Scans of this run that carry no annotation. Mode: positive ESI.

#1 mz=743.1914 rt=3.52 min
msms = [(584.5040,9),(396.0646,9),(395.0877,11),(394.1423,11),(394.0824,100),(372.0117,10),(363.0392,8),(327.1679,11),(294.1182,9),(160.0423,9)]

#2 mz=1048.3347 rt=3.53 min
msms = [(879.2234,15),(761.1509,14),(757.0760,14),(412.0602,19),(388.0648,13),(372.0984,15),(350.1167,100),(193.0883,17),(182.0897,14),(160.0424,24)]

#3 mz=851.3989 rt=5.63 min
msms = [(807.9991,18),(716.9758,15),(565.8441,14),(438.1986,51),(437.1977,100),(375.9983,15),(373.0244,14),(307.9482,14),(267.2582,14),(158.1292,14)]

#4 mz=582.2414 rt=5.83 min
msms = [(438.1978,15),(437.1938,100),(355.0432,13),(301.1932,11),(197.0389,13),(176.0647,14),(166.1142,12),(165.1088,10),(138.9060,11),(119.0904,13)]

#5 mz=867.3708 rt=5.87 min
msms = [(600.9832,9),(561.7895,10),(454.1751,46),(453.1707,100),(438.1946,20),(437.1940,41),(415.9147,8),(385.4003,9),(350.9725,14),(275.0061,9)]

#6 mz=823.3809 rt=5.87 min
msms = [(662.7580,12),(593.0610,13),(547.2500,13),(438.1992,78),(437.2794,14),(437.1955,100),(410.1871,12),(409.1660,26),(281.1321,14),(249.0330,11)]

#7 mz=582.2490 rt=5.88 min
msms = [(459.1639,9),(439.2006,10),(438.2012,38),(437.1922,100),(305.8587,9),(303.1771,9),(303.1231,15),(286.8102,9),(141.0345,9),(138.1317,12)]

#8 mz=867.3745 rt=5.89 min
msms = [(694.7316,4),(686.0922,4),(515.7862,4),(455.1656,14),(454.1714,39),(453.1693,100),(437.1865,6),(337.1091,4),(237.1230,4),(226.0485,4)]

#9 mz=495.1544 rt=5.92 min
msms = [(453.1475,11),(452.0606,12),(439.2052,25),(438.2043,19),(437.2635,11),(437.1958,100),(433.1537,10),(303.1181,12),(218.0328,10),(97.9911,11)]

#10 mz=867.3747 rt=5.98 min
msms = [(532.7683,2),(455.1696,14),(454.1711,25),(453.1691,100),(448.0125,2),(438.1877,3),(437.1952,5),(422.0593,2),(388.1764,2),(292.0932,2)]

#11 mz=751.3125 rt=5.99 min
msms = [(438.1969,28),(437.1921,100),(435.0096,5),(415.2058,6),(374.7471,5),(339.6946,4),(337.1036,19),(336.1207,5),(296.1469,5),(183.1401,5)]

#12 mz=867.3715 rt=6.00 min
msms = [(456.2122,3),(456.1733,3),(455.1711,21),(454.1746,28),(453.1687,100),(452.0732,4),(437.1939,5),(334.6714,3),(261.1833,3),(191.1264,3)]

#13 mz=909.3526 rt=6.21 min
msms = [(872.0816,7),(509.1598,8),(499.1723,9),(496.1578,20),(495.1528,28),(491.1290,10),(439.2005,13),(438.1965,32),(437.1955,100),(415.2216,8)]

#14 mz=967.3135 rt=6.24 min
msms = [(551.0928,15),(550.0895,7),(549.0875,8),(513.1810,9),(513.1125,9),(511.1197,7),(439.1933,7),(438.1969,29),(437.1935,100),(141.0816,7)]

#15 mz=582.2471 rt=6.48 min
msms = [(523.2667,13),(507.1853,13),(438.1955,46),(437.1923,100),(401.0017,13),(374.7658,13),(330.1808,13),(169.0558,17),(167.0881,13),(110.0722,15)]

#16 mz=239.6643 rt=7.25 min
msms = [(218.1353,100),(196.1752,38),(181.0868,59),(175.0768,39),(174.0780,61),(151.0877,35),(144.0799,38),(132.0796,45),(129.0551,48),(105.0574,36)]

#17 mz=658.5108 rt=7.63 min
msms = [(460.2872,15),(459.2780,30),(372.2301,11),(327.2061,12),(239.1598,11),(221.1343,17),(177.1092,25),(177.0364,10),(134.0848,10),(133.0857,100)]

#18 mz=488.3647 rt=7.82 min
msms = [(488.3606,100),(371.1607,12),(343.2321,13),(335.2539,14),(247.3013,14),(240.9156,13),(135.0026,13),(115.0748,14),(90.9783,13),(81.0742,17)]

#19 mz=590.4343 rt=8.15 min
msms = [(590.4314,100),(495.0778,19),(393.1987,15),(373.2366,17),(333.2700,14),(310.3082,13),(298.3134,18),(239.1451,14),(221.0673,14),(135.0000,18)]

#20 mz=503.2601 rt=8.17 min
msms = [(501.3783,100),(501.3330,26),(377.9251,11),(313.1195,12),(290.9804,11),(210.0560,14),(189.0185,12),(128.9536,11),(107.9657,13),(105.0037,12)]

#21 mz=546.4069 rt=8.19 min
msms = [(546.4082,100),(501.3869,20),(382.0400,17),(308.9610,19),(285.0021,18),(278.2566,17),(260.9106,18),(252.9700,17),(218.0801,16),(216.9205,16)]

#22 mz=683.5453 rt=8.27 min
msms = [(355.2785,11),(355.0403,4),(354.2711,33),(353.2663,100),(353.0691,4),(303.9013,4),(290.9157,5),(253.9386,4),(216.9253,5),(161.0173,4)]

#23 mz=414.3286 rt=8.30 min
msms = [(414.3278,100),(228.9871,16),(176.0632,21),(169.0999,18),(131.0477,13),(130.1229,14),(130.0891,13),(119.0472,16),(105.0667,20),(104.0098,13)]

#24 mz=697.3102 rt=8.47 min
msms = [(555.2623,8),(554.2581,41),(553.3818,8),(553.2565,100),(488.2703,6),(369.0494,6),(260.9455,7),(170.0806,7),(167.1021,10),(165.1147,12)]

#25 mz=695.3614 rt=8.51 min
msms = [(659.2881,32),(638.3168,21),(637.3060,45),(582.2447,31),(581.2454,100),(554.2599,34),(553.2565,44),(525.1845,52),(393.0852,20),(167.0434,20)]

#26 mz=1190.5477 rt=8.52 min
msms = [(660.2856,8),(659.2913,18),(556.2705,9),(555.2664,12),(554.2647,48),(553.3198,15),(553.2604,100),(531.2728,14),(392.1858,8),(370.7861,8)]

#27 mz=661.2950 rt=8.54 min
msms = [(661.2954,6),(659.3728,2),(659.2902,100),(362.9196,2),(361.6936,2),(337.1019,2),(331.9462,2),(170.9611,2),(163.0034,2),(135.0008,3)]

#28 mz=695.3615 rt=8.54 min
msms = [(638.3109,32),(637.3080,100),(581.2502,36),(559.3425,16),(553.2570,52),(525.1786,21),(519.2527,19),(284.8947,16),(240.0463,15),(124.0859,18)]

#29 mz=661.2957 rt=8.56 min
msms = [(661.2964,17),(659.2896,100),(657.2176,6),(651.8521,5),(519.2959,5),(469.2251,6),(392.1769,6),(318.9077,7),(218.9117,6),(76.0760,7)]

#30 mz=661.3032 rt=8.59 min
msms = [(661.2953,18),(659.4113,13),(659.2866,100),(399.9203,10),(346.1297,14),(295.0945,11),(273.9922,11),(260.8177,11),(216.9192,11),(115.9081,11)]

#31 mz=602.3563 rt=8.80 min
msms = [(602.3611,100),(385.1856,15),(384.1867,41),(361.0471,14),(328.0242,14),(220.1738,25),(219.1734,52),(204.1395,17),(176.1515,15),(166.0204,52)]

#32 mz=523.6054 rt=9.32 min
msms = [(523.6023,100),(481.1942,43),(457.7896,53),(346.7882,37),(318.1201,53),(252.8816,50),(184.9796,37),(184.8858,60),(182.9681,47),(117.0882,39)]

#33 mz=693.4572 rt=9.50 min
msms = [(693.4630,100),(690.5203,13),(457.3345,15),(406.0737,15),(339.1747,13),(332.0875,14),(329.2382,23),(265.1017,15),(171.1223,13),(138.9039,14)]

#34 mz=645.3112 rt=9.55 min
msms = [(645.3032,28),(643.2950,100),(516.8030,7),(515.3894,8),(345.2056,8),(309.1254,6),(293.1205,7),(236.1386,6),(184.8872,9),(162.0506,7)]

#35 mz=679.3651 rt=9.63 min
msms = [(643.2965,100),(622.3098,37),(621.3124,64),(565.2550,54),(510.1942,48),(509.1882,88),(335.1777,44),(279.1168,48),(271.2036,50),(223.0511,28)]

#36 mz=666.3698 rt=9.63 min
msms = [(663.5207,18),(622.3168,47),(621.3125,100),(565.2468,36),(509.1852,66),(433.1570,30),(336.1751,21),(335.1790,25),(271.2034,31),(223.0510,26)]

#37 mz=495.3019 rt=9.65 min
msms = [(495.2997,100),(362.7908,10),(346.7911,11),(307.1152,11),(176.0698,9),(148.0245,11),(109.1025,11),(105.0097,11),(97.0685,13),(52.9816,10)]

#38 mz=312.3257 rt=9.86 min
msms = [(312.3258,100),(268.0972,24),(256.1190,13),(247.0447,11),(231.1215,15),(209.0453,13),(184.8893,18),(183.0995,12),(167.0405,13),(100.0741,13)]

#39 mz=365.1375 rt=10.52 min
msms = [(265.1243,76),(249.1146,84),(237.0220,59),(208.2157,66),(203.1155,100),(184.8865,96),(168.0365,67),(127.1336,68),(90.9802,96),(80.9490,66)]

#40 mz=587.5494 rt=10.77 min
msms = [(587.5489,100),(390.1960,12),(350.8423,11),(306.8887,11),(247.2106,12),(205.9957,12),(186.9965,11),(176.9678,12),(135.0026,19),(90.9783,12)]

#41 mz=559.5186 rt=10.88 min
msms = [(559.5168,100),(535.5200,11),(298.2681,13),(271.2706,12),(242.8478,11),(226.9500,17),(198.8643,18),(162.9980,11),(158.9606,21),(120.9904,11)]

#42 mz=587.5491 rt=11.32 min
msms = [(587.5487,100),(476.5127,15),(231.0249,15),(226.9476,20),(217.9184,21),(216.9221,19),(189.0298,14),(176.0658,15),(168.0441,17),(134.0124,15)]

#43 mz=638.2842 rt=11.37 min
msms = [(600.2591,20),(599.2511,33),(598.2599,30),(597.2550,100),(434.8501,9),(312.0432,9),(233.0295,10),(226.9503,13),(218.9163,12),(190.0452,9)]

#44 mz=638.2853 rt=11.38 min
msms = [(600.2585,23),(599.2534,41),(598.2684,22),(597.2605,100),(362.9163,14),(288.9391,13),(232.9937,14),(195.1021,14),(162.0457,13),(135.0005,15)]

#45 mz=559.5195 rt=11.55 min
msms = [(559.5161,100),(226.9528,28),(216.9234,17),(206.8878,24),(184.8903,18),(179.9714,15),(162.9984,16),(161.0172,18),(158.9663,14),(127.9306,15)]

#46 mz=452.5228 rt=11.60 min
msms = [(452.5225,100),(242.8487,13),(242.2852,13),(219.0388,15),(218.9241,14),(186.2150,16),(138.9066,13),(134.0163,14),(116.9831,13),(80.9475,12)]

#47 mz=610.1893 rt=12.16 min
msms = [(357.0666,32),(356.0735,36),(355.0697,100),(303.0259,32),(299.0621,64),(285.0117,33),(282.2760,31),(240.0940,57),(239.0952,58),(218.9198,24)]

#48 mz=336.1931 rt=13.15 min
msms = [(336.1938,34),(296.1496,100),(255.1247,23),(214.0969,17),(213.1115,23),(197.0723,17),(172.0884,26),(149.0684,19),(124.0857,29),(107.0595,26)]

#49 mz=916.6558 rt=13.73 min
msms = [(835.3574,96),(815.5338,67),(773.5732,77),(765.6732,73),(756.4135,76),(743.9398,100),(712.7924,72),(383.1826,82),(285.1358,82),(135.0093,81)]

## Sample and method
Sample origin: Homo sapiens
MS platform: maXis
Method: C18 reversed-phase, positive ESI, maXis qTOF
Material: mouth rinse
Data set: Cross Sectional CF Sputum Samples
